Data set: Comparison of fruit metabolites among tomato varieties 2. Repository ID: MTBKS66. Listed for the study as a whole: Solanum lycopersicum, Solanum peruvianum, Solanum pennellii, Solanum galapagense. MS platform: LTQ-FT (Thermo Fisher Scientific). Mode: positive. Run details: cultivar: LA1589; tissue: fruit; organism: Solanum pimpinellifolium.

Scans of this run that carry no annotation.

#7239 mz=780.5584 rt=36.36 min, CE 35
- main peaks (>10%): 763.501 725.551 721.320 697.468 694.821 655.412 635.068 623.146 520.445 502.247 500.431 467.135 455.423 291.351
- other peaks (<10%): 597.768 521.582 339.988 309.132

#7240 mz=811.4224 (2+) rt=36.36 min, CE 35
- main peaks (>10%): 1165.510 793.576 788.504 737.451 736.781 722.937 680.970 680.213 666.198
- other peaks (<10%): 1222.570 1221.681 1166.510 1164.454 1066.467 1065.501 802.094 728.017 671.671

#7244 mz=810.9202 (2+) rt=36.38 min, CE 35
- main peaks (>10%): 1165.553 1164.493 793.195 787.907 737.401 736.556 723.010 680.507 679.762 665.984
- other peaks (<10%): 1222.572 1221.507 1066.501 1065.360 995.427 788.701 727.687 722.304

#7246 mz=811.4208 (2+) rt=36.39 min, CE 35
- main peaks (>10%): 1165.493 788.385 736.921 680.366 666.290
- other peaks (<10%): 1223.498 1222.532 1166.444 1164.506 1066.481 802.478 793.887 793.255 788.996 737.882 727.878 723.387 722.747

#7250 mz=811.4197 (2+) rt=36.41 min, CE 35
- main peaks (>10%): 1165.554 788.523 736.921 722.873 680.405
- other peaks (<10%): 1223.560 1222.545 1221.833 1166.477 1164.661 1066.407 995.380 794.437 793.677 737.884 728.071 666.828 666.211

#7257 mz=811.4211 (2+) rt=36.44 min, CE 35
- main peaks (>10%): 1165.521 788.302 737.428 736.791 723.050 680.395 666.380
- other peaks (<10%): 1222.553 1221.683 1166.511 1164.542 1066.464 1065.405 995.444 802.196 793.668 789.023 728.472

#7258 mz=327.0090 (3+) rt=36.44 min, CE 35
- main peaks (>10%): 250.897 175.025
- other peaks (<10%): 309.266 99.059

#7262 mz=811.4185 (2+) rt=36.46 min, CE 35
- main peaks (>10%): 1165.567 788.569 737.489 736.776 722.798 680.961 680.239 666.249
- other peaks (<10%): 1223.542 1222.580 1166.627 1164.519 1066.380 995.551 794.007 793.162 728.092 723.579

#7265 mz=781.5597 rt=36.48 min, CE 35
- main peaks (>10%): 765.201 763.309 753.223 748.854 722.335 721.513 698.486 681.338 553.624 547.209 521.496 520.259 503.513 501.319 500.282 469.524 447.149 403.839

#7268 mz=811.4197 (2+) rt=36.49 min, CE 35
- main peaks (>10%): 1165.493 788.517 737.620 736.827 722.846 680.484 679.821 666.146
- other peaks (<10%): 1222.564 1221.641 1166.563 1164.560 1066.483 1065.372 995.422 802.280 793.645 727.983

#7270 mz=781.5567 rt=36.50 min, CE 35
- main peaks (>10%): 763.880 762.986 737.339 722.353 721.416 698.169 681.341 633.386 619.344 569.328 553.626 551.949 549.073 534.693 529.266 521.296 503.467 502.412

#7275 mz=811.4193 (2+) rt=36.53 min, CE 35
- main peaks (>10%): 1165.503 793.762 788.517 737.487 736.786 722.841 681.002 680.236 666.268
- other peaks (<10%): 1222.408 1166.442 1164.568 1066.507 1065.491 995.436 801.768 728.107 723.544

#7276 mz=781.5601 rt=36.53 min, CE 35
- main peaks (>10%): 762.941 737.352 722.446 721.570 681.406 638.384 598.597 596.678 555.338 553.561 521.115 519.753 518.329 503.440 502.437 501.033
- other peaks (<10%): 535.775 495.350

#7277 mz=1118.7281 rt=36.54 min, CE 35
- main peaks (>10%): 1090.422 1034.405 1030.826 956.400 955.570 938.524 902.359 869.077 853.969 827.503 794.749 752.361 695.815 663.464 610.192 486.168 483.352
- other peaks (<10%): 835.150

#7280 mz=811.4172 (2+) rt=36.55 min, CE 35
- main peaks (>10%): 1165.532 793.770 789.070 788.297 737.469 736.773 722.814 680.944 680.199
- other peaks (<10%): 1222.490 1166.508 1164.504 1066.459 1065.462 728.085 723.506 666.890 666.130

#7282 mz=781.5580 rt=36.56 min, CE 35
- main peaks (>10%): 763.150 722.476 721.599 720.917 700.134 688.951 625.198 598.503 597.517 553.505 552.071 520.298 519.306 503.478 502.427 501.459 500.535 453.204

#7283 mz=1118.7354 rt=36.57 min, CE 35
- main peaks (>10%): 997.347 956.129 826.080 794.026 610.161 561.290 524.430 447.279
- other peaks (<10%): 1082.788

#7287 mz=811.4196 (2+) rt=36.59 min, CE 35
- main peaks (>10%): 1165.537 1164.498 793.623 788.554 737.521 736.814 722.830 681.037 680.317 666.245
- other peaks (<10%): 1222.569 1166.588 1066.517 1065.474 728.565 727.806 723.467 666.881

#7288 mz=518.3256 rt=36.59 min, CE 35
- main peaks (>10%): 500.304 184.090

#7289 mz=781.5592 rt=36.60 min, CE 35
- main peaks (>10%): 763.528 737.464 722.363 721.284 681.381 647.540 643.415 625.274 617.406 597.444 582.228 553.263 548.138 519.606 518.545 502.339 501.377 500.493

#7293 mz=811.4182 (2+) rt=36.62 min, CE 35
- main peaks (>10%): 1165.555 788.369 736.950 680.472 666.330
- other peaks (<10%): 1222.561 1221.439 1166.581 1164.426 1066.545 1065.545 995.470 793.737 789.150 737.975 722.918 681.548 679.772

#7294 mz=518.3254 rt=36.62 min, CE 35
- main peaks (>10%): 500.351 184.058

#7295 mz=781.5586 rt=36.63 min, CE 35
- main peaks (>10%): 763.230 737.330 722.444 721.380 683.413 681.451 676.517 619.475 598.537 597.672 553.337 552.620 521.300 517.788 503.253 502.525 501.229 500.531

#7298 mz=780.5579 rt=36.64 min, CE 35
- main peaks (>10%): 763.113 761.965 721.326 697.346 618.480 597.506 553.724 548.082 520.283 518.466 502.433 500.386 465.180
- other peaks (<10%): 756.464 697.997 630.644 431.804 253.080

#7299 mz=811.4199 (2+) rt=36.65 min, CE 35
- main peaks (>10%): 1165.535 788.546 737.079 736.449 722.815 681.041 680.253 666.262
- other peaks (<10%): 1222.445 1221.501 1166.505 1164.484 1066.504 1065.438 802.001 793.990 723.502 666.901

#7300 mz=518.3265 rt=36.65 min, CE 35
- main peaks (>10%): 500.345 184.153

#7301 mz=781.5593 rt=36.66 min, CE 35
- main peaks (>10%): 763.406 737.335 722.442 721.253 708.718 698.415 681.391 598.611 554.736 554.099 553.336 548.608 520.565 503.426 502.289 501.389 491.232 453.244

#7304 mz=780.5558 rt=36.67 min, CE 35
- main peaks (>10%): 762.418 761.443 744.921 728.320 721.411 703.020 697.660 597.398 554.066 553.344 552.163 541.834 539.467 520.142 518.383 502.570 500.389 260.131

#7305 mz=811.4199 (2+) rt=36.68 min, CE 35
- main peaks (>10%): 1165.482 788.356 736.914 722.861 680.493 666.131
- other peaks (<10%): 1222.685 1166.565 1164.469 1066.464 1065.429 794.435 793.529 789.059 737.928 728.116 679.830 666.927

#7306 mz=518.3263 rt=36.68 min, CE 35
- main peaks (>10%): 500.289 184.063

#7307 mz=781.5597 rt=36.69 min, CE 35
- main peaks (>10%): 763.431 759.419 722.450 706.712 681.482 645.349 598.409 582.424 553.603 519.461 503.424 501.202
- other peaks (<10%): 747.752 698.539 619.627 581.117 521.603 501.882

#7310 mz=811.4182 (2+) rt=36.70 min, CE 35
- main peaks (>10%): 1165.536 794.052 788.553 737.498 736.747 722.709 680.995 680.221 666.218
- other peaks (<10%): 1222.530 1221.510 1166.495 1164.512 1066.481 1065.438 728.070 723.493 667.011

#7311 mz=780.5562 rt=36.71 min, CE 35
- main peaks (>10%): 762.647 761.945 721.449 698.304 697.412 662.345 618.567 597.691 552.160 520.351 518.366 502.453 500.266 469.304 396.366
- other peaks (<10%): 551.386 455.305 397.274

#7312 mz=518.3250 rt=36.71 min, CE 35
- main peaks (>10%): 500.401 184.105
- other peaks (<10%): 453.707 258.149

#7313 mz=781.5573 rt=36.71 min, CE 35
- main peaks (>10%): 763.375 759.671 732.286 722.404 721.499 698.436 633.393 598.430 597.535 553.762 552.709 520.744 518.622 503.366 502.446 501.494 500.315 469.070

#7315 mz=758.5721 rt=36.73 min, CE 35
- main peaks (>10%): 740.386 575.298 502.418 496.239 478.364
- other peaks (<10%): 714.579 699.467 627.347

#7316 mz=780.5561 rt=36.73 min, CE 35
- main peaks (>10%): 763.572 761.668 721.275 709.251 682.531 618.060 597.403 582.204 553.810 548.429 520.272 518.254 502.475 500.368
- other peaks (<10%): 726.720 626.540 552.337 379.367

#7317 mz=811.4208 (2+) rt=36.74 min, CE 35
- main peaks (>10%): 1165.595 788.479 737.041 736.431 722.919 681.010 680.221 666.435
- other peaks (<10%): 1222.520 1166.515 1164.452 1066.530 1065.369 995.451 794.532 793.666 789.525 737.913

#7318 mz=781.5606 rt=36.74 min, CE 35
- main peaks (>10%): 762.991 737.364 722.488 721.524 665.659 598.434 597.600 593.459 553.536 518.165 503.368 502.726 501.326 466.341 454.475 446.301 443.911 421.261

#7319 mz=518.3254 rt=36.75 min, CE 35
- main peaks (>10%): 500.311 184.092

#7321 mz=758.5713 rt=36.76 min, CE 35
- main peaks (>10%): 629.430 575.255 502.429 496.060 478.364
- other peaks (<10%): 740.076 549.385 467.284 400.332

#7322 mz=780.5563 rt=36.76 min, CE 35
- main peaks (>10%): 762.354 761.738 748.092 736.371 721.323 697.364 694.333 690.556 608.357 597.622 567.260 554.518 553.387 539.239 520.674 518.570 502.361 227.224

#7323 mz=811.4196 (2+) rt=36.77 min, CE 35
- main peaks (>10%): 1165.500 788.377 737.492 736.772 722.820 681.018 680.246 666.215
- other peaks (<10%): 1222.585 1166.485 1164.504 1066.449 794.063 793.407 789.122 728.437 723.520 666.965

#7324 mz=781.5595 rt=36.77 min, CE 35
- main peaks (>10%): 766.118 764.798 763.257 748.730 723.242 722.325 721.514 720.858 698.472 681.287 618.503 609.378 598.479 554.041 553.297 521.350 503.355 502.305

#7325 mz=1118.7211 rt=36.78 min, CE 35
- main peaks (>10%): 1082.236 1007.299 989.283 956.587 941.437 880.666 610.290 609.131 545.180 430.276 429.406 397.171
- other peaks (<10%): 1023.397 645.230

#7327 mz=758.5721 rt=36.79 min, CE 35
- main peaks (>10%): 740.278 712.447 677.744 617.554 575.639 502.322 496.324 478.361
- other peaks (<10%): 582.852 520.367 341.252

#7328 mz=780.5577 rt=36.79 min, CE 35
- main peaks (>10%): 771.968 762.511 736.382 721.321 605.332 597.617 547.856 520.778 518.416 502.350 500.410 455.483 406.331
- other peaks (<10%): 697.641 662.243 626.560 467.272 366.410

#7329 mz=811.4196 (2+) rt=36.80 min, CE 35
- main peaks (>10%): 1165.496 793.594 788.287 737.504 736.780 722.782 680.989 680.271 666.182
- other peaks (<10%): 1222.547 1166.511 1164.578 1066.456 995.523 802.073 788.995 723.492 667.073

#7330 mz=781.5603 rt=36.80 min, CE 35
- main peaks (>10%): 763.431 737.464 729.021 722.527 721.545 698.329 681.479 651.531 619.471 609.518 598.283 553.396 520.937 519.358 518.457 503.555 501.259 466.207

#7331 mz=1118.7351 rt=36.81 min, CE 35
- main peaks (>10%): 1100.561 1090.524 1075.388 1071.486 1031.550 899.594 827.668 799.590 794.461 766.121 764.463 682.711 609.282 501.669 486.284 366.662
- other peaks (<10%): 996.397 795.656

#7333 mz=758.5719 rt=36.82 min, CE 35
- main peaks (>10%): 740.548 637.896 575.439 558.268 502.388 496.378 478.337 419.452
- other peaks (<10%): 659.896 617.245 614.388 591.165 490.333 319.375

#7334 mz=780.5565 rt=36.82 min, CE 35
- main peaks (>10%): 764.420 762.625 744.372 721.321 617.364 597.570 548.019 534.770 518.387 508.890 500.231 482.324 470.041 456.329 455.447 440.335 384.379 283.234

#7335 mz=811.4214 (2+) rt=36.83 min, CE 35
- main peaks (>10%): 1165.615 1164.606 788.495 737.494 736.800 722.938 680.406 666.216
- other peaks (<10%): 1222.510 1166.538 1066.576 1065.535 995.410 802.325 794.014 793.241 728.112 681.355

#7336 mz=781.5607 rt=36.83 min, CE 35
- main peaks (>10%): 763.377 737.192 722.321 721.263 651.195 619.440 598.375 597.473 580.388 575.665 553.286 520.307 519.600 515.148 503.303 502.380 501.264 500.400

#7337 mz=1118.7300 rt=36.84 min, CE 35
- main peaks (>10%): 1083.799 958.712 946.396 857.883 840.063 827.477 809.652 779.140 773.573 729.415 689.505 662.582 609.294 510.511 483.374 430.478
- other peaks (<10%): 932.616

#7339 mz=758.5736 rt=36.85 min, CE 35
- main peaks (>10%): 739.954 681.147 663.254 575.369 502.398 496.526 478.582 443.055 432.043 355.433
- other peaks (<10%): 740.737 699.437 669.795 419.308 239.930

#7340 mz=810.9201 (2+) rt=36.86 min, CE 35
- main peaks (>10%): 1222.438 1221.527 1165.573 1164.540 1065.456 793.583 788.076 736.956 736.278 722.695 680.484 679.775 666.502 665.773
- other peaks (<10%): 994.396 801.522 788.913 727.674

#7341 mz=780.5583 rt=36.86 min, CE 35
- main peaks (>10%): 762.611 721.274 697.442 597.486 500.477
- other peaks (<10%): 761.696 748.776 745.089 666.447 663.410 651.193 582.519 551.445 548.053 520.542 518.415 502.277 424.329

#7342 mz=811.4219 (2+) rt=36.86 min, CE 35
- main peaks (>10%): 1165.544 736.916 722.868 681.012 680.244 666.255
- other peaks (<10%): 1222.501 1166.568 1164.637 1066.595 1065.426 802.118 793.843 788.948 788.334 738.014 728.221 667.016

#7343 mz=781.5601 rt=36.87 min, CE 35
- main peaks (>10%): 763.612 722.498 721.497 698.723 680.404 671.356 669.243 640.189 598.417 597.795 553.850 520.507 518.283 503.484 502.473 501.504 500.449 455.347

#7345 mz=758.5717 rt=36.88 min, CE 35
- main peaks (>10%): 726.599 660.728 617.231 573.157 559.605 502.475 496.277 494.409 478.430 271.067
- other peaks (<10%): 575.546 294.235

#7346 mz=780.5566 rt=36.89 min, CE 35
- main peaks (>10%): 762.507 761.897 755.095 752.398 744.355 721.555 710.465 697.525 661.463 618.514 597.629 595.275 520.108 502.379 500.089 469.404 463.156 377.331

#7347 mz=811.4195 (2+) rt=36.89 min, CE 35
- main peaks (>10%): 1165.528 1164.558 788.245 737.444 736.719 722.781 681.043 680.230 666.180
- other peaks (<10%): 1222.521 1221.505 1066.442 1065.437 793.987 793.214 788.979 728.134 723.484

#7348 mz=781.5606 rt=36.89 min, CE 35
- main peaks (>10%): 763.629 762.943 745.417 722.106 697.693 695.422 652.122 624.530 619.323 617.208 553.482 537.743 520.713 502.302 501.389 500.394 471.251 380.194

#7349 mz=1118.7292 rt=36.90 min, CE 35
- main peaks (>10%): 989.418 956.697 945.443 938.523 928.722 827.557 793.335 762.571 761.300 610.479 609.345 515.340 459.095 429.522 374.295
- other peaks (<10%): 969.228 779.487 626.867

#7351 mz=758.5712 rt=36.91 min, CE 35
- main peaks (>10%): 740.532 736.885 700.333 683.330 646.137 617.000 596.590 576.321 575.615 504.673 502.602 501.884 496.404 478.254 475.119 411.333 295.278
- other peaks (<10%): 723.212

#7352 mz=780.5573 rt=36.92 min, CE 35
- main peaks (>10%): 762.251 748.644 721.382 697.520 639.154 595.435 520.399 517.323 502.322 470.371
- other peaks (<10%): 714.025 625.785 575.616 534.410 518.266 474.688 425.463 406.328

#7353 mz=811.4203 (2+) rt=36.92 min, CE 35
- main peaks (>10%): 1165.559 793.652 788.518 737.512 736.791 723.022 680.544 679.917 666.552
- other peaks (<10%): 1223.541 1222.550 1166.543 1164.538 1066.475 1065.292 995.536 802.189 728.445

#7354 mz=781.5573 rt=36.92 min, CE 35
- main peaks (>10%): 763.493 745.241 737.219 722.391 721.352 693.465 686.323 640.896 622.507 597.665 575.461 572.017 553.297 520.473 503.411 502.451 501.416 417.121

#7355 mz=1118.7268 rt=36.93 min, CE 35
- main peaks (>10%): 1043.752 956.467 881.347 870.450 838.824 829.562 794.423 758.560 742.699 610.748 311.276

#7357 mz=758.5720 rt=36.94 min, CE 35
- main peaks (>10%): 729.926 686.534 670.390 652.427 596.512 575.555 520.241 502.511 496.403 478.342 402.110
- other peaks (<10%): 740.710 683.786 648.435 617.360 480.286 419.200 281.051

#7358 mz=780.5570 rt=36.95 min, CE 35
- main peaks (>10%): 762.275 744.538 721.332 700.190 697.369 624.351 597.424 554.490 553.844 552.425 520.528 502.222 500.143 469.357 348.049
- other peaks (<10%): 686.616 618.398 532.429

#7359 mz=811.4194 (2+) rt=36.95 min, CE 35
- main peaks (>10%): 1165.546 788.508 737.462 736.772 722.819 680.938 680.194 666.247
- other peaks (<10%): 1222.504 1221.521 1166.539 1164.506 1066.486 1065.398 995.468 793.653 728.173 667.027

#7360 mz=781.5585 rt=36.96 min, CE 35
- main peaks (>10%): 763.396 749.186 737.260 722.503 721.367 697.376 671.514 621.404 597.403 553.211 548.588 537.506 519.368 502.577 501.970 500.453 478.472 395.305
